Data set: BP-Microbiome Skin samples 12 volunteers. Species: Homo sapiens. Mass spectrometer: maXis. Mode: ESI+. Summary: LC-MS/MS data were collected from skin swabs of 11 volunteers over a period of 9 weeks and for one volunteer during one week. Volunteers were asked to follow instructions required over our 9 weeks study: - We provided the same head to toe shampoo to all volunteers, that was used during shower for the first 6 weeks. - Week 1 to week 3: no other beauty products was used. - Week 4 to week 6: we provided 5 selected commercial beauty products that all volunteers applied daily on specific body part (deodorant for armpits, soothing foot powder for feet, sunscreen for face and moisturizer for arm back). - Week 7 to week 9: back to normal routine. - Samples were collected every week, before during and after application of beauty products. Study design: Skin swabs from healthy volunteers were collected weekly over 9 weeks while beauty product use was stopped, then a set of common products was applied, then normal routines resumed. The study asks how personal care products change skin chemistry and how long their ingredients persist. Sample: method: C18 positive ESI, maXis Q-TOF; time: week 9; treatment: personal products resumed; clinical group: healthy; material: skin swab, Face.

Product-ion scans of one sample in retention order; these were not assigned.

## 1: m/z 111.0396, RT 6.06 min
74.9773 34, 98.5115 95, 99.0135 54, 99.5156 49, 99.5295 100
100.0936 32, 108.5361 64

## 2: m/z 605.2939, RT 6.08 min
133.0880 12, 159.1137 7, 178.8162 6, 213.0223 6, 223.0726 7
253.1404 7, 286.1670 7, 461.2332 8, 510.3605 7, 571.3550 11
587.3190 8, 603.3326 10, 603.4322 6, 605.2939 100

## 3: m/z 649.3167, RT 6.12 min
99.0798 7, 193.1273 7, 201.1318 8, 265.0979 10, 337.0972 8
338.2688 8, 365.2843 7, 399.1489 7, 485.3420 7, 491.2937 7
529.3767 16, 530.3712 7, 547.3905 9, 649.3207 100

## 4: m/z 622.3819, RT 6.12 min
89.0611 16, 133.0878 19, 148.0998 13, 177.1112 13, 279.1617 15
351.1756 13, 405.1658 15, 451.1449 14, 471.1909 13, 525.3961 25
542.4234 100, 542.5081 18, 543.4331 27, 620.3602 23

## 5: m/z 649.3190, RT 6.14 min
89.0611 13, 125.0977 10, 143.1010 10, 261.1703 10, 283.1095 11
297.2397 13, 301.0305 9, 307.1976 9, 316.1467 9, 317.0734 9
467.1306 9, 529.3653 13, 569.3584 11, 649.3223 100

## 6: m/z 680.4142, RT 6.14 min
133.0856 15, 141.0892 16, 159.1161 14, 162.9936 18, 177.1189 18
215.1426 15, 240.1478 15, 337.1071 25, 338.1032 18, 338.2655 15
365.1352 100, 366.1357 45, 568.2537 15, 586.4542 51

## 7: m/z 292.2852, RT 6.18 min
95.0842 35, 107.0734 100, 128.1601 42, 143.0035 35, 149.0277 37
185.1501 42, 200.1630 35, 219.2057 37, 221.1142 41, 221.2147 33
275.1604 34, 275.2549 75, 276.2662 40, 277.1359 53

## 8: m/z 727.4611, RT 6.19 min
133.0892 51, 133.1131 45, 151.1050 45, 184.0697 71, 187.0239 86
191.1034 48, 275.2605 99, 292.2859 56, 355.2129 68, 377.1957 50
630.4822 100, 631.4774 89, 632.4938 50, 709.4103 49

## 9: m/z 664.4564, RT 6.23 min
133.0932 43, 143.1533 36, 146.9215 37, 177.1132 35, 199.1209 43
233.1949 37, 270.2429 35, 277.2132 34, 347.2192 36, 365.1346 64
399.1715 40, 414.7328 44, 661.4089 40, 664.4639 100

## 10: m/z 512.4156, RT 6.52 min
95.0822 43, 125.0964 47, 128.1623 60, 133.0924 57, 134.0942 62
147.0660 55, 203.1411 44, 266.1960 48, 267.9536 44, 291.2026 55
327.1972 93, 429.3039 49, 508.0004 50, 512.4091 100

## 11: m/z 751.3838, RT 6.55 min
140.0685 11, 148.1239 11, 154.9138 11, 155.1094 11, 193.2211 13
243.1327 14, 323.7199 11, 395.2737 14, 401.2736 15, 631.4414 26
650.4586 11, 651.4457 13, 749.4965 13, 751.3917 100

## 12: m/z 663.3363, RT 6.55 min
117.0882 13, 280.1422 12, 349.2287 22, 401.2617 12, 493.2979 12
494.3737 12, 505.1057 12, 521.4084 12, 543.3911 27, 544.3876 27
575.1740 12, 591.3818 13, 632.9118 13, 663.3381 100
